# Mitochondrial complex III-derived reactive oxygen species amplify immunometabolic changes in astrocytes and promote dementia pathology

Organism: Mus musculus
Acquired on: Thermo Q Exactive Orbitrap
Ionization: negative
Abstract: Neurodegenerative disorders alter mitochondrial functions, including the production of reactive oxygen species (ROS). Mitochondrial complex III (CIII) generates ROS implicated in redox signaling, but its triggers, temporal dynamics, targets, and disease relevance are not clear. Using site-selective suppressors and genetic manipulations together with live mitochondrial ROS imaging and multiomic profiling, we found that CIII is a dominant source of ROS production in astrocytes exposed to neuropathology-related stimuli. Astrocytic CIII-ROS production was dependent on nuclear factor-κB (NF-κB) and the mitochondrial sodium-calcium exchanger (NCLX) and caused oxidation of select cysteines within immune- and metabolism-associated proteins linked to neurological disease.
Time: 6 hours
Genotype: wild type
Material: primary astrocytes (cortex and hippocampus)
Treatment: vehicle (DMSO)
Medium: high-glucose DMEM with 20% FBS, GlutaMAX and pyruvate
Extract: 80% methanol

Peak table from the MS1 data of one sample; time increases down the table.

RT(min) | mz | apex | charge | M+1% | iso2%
0.51 | 95.025 | 3.7e5 | - | - | -
0.51 | 138.067 | 2.9e5 | - | - | -
0.51 | 110.036 | 2.6e5 | - | - | -
0.51 | 82.030 | 2.1e5 | - | - | -
0.51 | 115.051 | 1.7e5 | - | - | -
0.51 | 149.047 | 1.6e5 | - | - | -
0.51 | 81.046 | 1.5e5 | - | - | -
0.51 | 107.025 | 1.5e5 | - | - | -
0.51 | 123.068 | 1.4e5 | - | - | -
0.51 | 178.062 | 1.3e5 | - | - | -
0.51 | 111.056 | 1.2e5 | - | - | -
0.51 | 140.046 | 1.1e5 | - | - | -
0.51 | 154.062 | 1.0e5 | - | - | -
0.51 | 165.078 | 9.9e4 | - | - | -
0.51 | 166.062 | 9.9e4 | - | - | -
0.51 | 94.041 | 8.3e4 | - | - | -
0.51 | 192.078 | 8.2e4 | - | - | -
0.51 | 191.094 | 8.1e4 | - | - | -
0.51 | 151.062 | 6.9e4 | - | - | -
0.51 | 137.047 | 6.9e4 | - | - | -
0.51 | 168.078 | 5.7e4 | - | - | -
0.51 | 96.057 | 5.6e4 | - | - | -
0.51 | 152.083 | 5.2e4 | - | - | -
0.51 | 171.077 | 5.1e4 | - | - | -
0.51 | 80.025 | 4.8e4 | - | - | -
0.51 | 112.052 | 4.8e4 | - | - | -
0.51 | 126.067 | 4.7e4 | - | - | -
0.51 | 98.036 | 4.7e4 | - | - | -
0.51 | 139.062 | 4.3e4 | - | - | -
0.51 | 190.062 | 3.7e4 | - | - | -
0.51 | 167.057 | 3.6e4 | - | - | -
0.51 | 125.047 | 2.9e4 | - | - | -
0.53 | 120.020 | 9.4e4 | - | - | -
0.53 | 89.014 | 6.6e4 | - | - | -
0.53 | 176.057 | 4.1e4 | - | - | -
0.53 | 220.084 | 4.1e4 | - | - | -
0.53 | 218.068 | 3.1e4 | - | - | -
0.57 | 112.015 | 2.7e5 | - | - | -
0.57 | 103.015 | 2.6e5 | - | - | -
0.57 | 255.100 | 5.7e4 | - | - | -
